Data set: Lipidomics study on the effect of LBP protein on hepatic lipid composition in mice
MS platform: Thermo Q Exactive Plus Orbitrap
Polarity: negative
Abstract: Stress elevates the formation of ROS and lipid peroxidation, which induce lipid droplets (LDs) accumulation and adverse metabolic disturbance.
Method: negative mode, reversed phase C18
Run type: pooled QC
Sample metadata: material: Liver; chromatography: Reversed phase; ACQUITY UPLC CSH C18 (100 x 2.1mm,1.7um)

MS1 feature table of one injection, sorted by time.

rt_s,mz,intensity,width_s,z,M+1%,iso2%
254,463.309,8.7e4,11,-,-,-
254,390.127,8.2e4,12,-,-,-
254,355.184,8.2e4,11,-,-,-
256,293.176,1.2e6,51,1,16,-
256,582.881,2.5e5,31,-,-,-
256,427.114,1.5e5,14,-,-,-
256,288.936,1.1e5,31,-,-,-
256,221.024,9.9e4,22,-,-,-
256,515.288,8.6e4,27,-,-,-
256,439.888,7.6e4,16,-,-,-
256,789.567,7.6e4,12,-,-,-
257,620.412,7.7e5,7,1,39,-
257,249.978,3.1e5,27,-,-,-
257,609.491,2.0e5,5,-,-,-
257,701.345,1.8e5,8,1,53,-
257,817.599,1.7e5,5,-,-,-
257,547.308,1.5e5,12,-,-,-
257,294.953,1.2e5,22,-,-,-
257,242.176,1.2e5,30,-,-,-
258,646.427,7.9e5,8,1,54,18
258,368.317,3.2e5,16,-,-,-
258,635.507,2.7e5,4,-,-,-
258,410.177,2.5e5,7,1,27,-
258,695.565,2.5e5,37,1,42,-
258,402.144,2.4e5,13,-,-,-
258,309.174,1.8e5,29,-,-,-
258,349.236,1.2e5,9,-,-,-
258,458.861,1.0e5,30,-,-,-
258,666.430,9.8e4,9,-,-,-
258,443.223,9.5e4,13,-,-,-
258,373.256,8.7e4,8,-,-,-
260,235.926,3.6e5,27,-,-,-
260,508.876,2.4e5,31,-,-,-
260,399.256,2.2e5,15,-,-,-
260,788.460,2.0e5,13,-,-,-
260,514.284,1.9e5,27,-,-,-
260,233.936,1.5e5,24,-,-,-
260,468.897,1.1e5,30,-,-,-
260,526.849,1.0e5,28,-,-,-
260,449.310,8.7e4,18,-,-,-
261,426.172,1.5e6,22,1,31,6
261,362.875,1.3e6,22,1,29,9
261,316.948,4.1e5,37,-,-,-
261,534.356,3.3e5,19,1,39,-
261,563.505,2.4e5,7,-,-,-
261,493.206,1.3e5,16,-,-,-
261,323.259,1.1e5,18,-,-,-
261,384.176,9.2e4,9,-,-,-
261,491.359,8.4e4,29,-,-,-
263,390.870,5.9e5,23,-,-,-
263,310.931,4.5e5,35,-,-,-
263,639.558,4.5e5,7,1,38,-
263,440.320,3.9e5,12,1,30,15
263,472.346,3.5e5,9,1,40,-
263,248.961,3.5e5,38,-,-,-
263,446.331,3.4e5,11,-,-,-
263,384.935,3.2e5,34,-,-,-
263,452.923,2.9e5,34,-,-,-
263,377.273,2.8e5,23,1,22,-
263,459.129,2.4e5,19,-,-,-
263,466.187,2.2e5,13,-,-,-
263,581.370,2.0e5,11,1,51,-
263,520.910,1.9e5,30,-,-,-
263,433.332,1.3e5,12,-,-,-
263,588.898,1.1e5,31,-,-,-
263,599.126,1.1e5,11,-,-,-
263,536.884,1.0e5,16,-,-,-
263,236.096,1.0e5,15,-,-,-
263,424.177,9.7e4,16,-,-,-
263,369.320,9.6e4,16,-,-,-
263,417.224,8.7e4,11,-,-,-
263,337.205,8.5e4,9,-,-,-
263,338.197,8.4e4,42,-,-,-
263,456.862,8.4e4,26,-,-,-
264,357.280,1.3e6,8,1,31,-
264,478.294,9.6e5,12,1,30,-
264,500.278,9.2e5,12,1,28,-
264,208.064,8.6e5,13,1,9,-
264,378.918,7.7e5,31,1,8,-
264,379.179,7.1e5,19,1,21,-
264,787.457,5.0e5,12,-,-,-
264,403.306,4.5e5,11,1,33,-
264,794.498,4.2e5,11,1,42,-
264,325.184,3.9e5,20,1,22,-
264,476.278,3.6e5,13,1,27,-
264,339.200,3.5e5,18,1,23,-
264,456.302,2.8e5,15,-,-,-
264,826.488,2.6e5,16,1,55,-
264,810.493,2.4e5,13,1,43,-
264,927.559,2.2e5,12,1,54,-
264,536.169,2.2e5,18,1,37,-
264,812.508,2.1e5,9,1,65,-
264,548.296,2.0e5,22,-,-,-
264,576.864,2.0e5,29,-,-,-
264,301.224,1.8e5,8,-,-,-
264,464.314,1.8e5,12,-,-,-
264,402.301,1.7e5,12,-,-,-
264,836.509,1.6e5,13,-,-,-
264,494.325,1.6e5,9,-,-,-
264,862.509,1.5e5,24,-,-,-
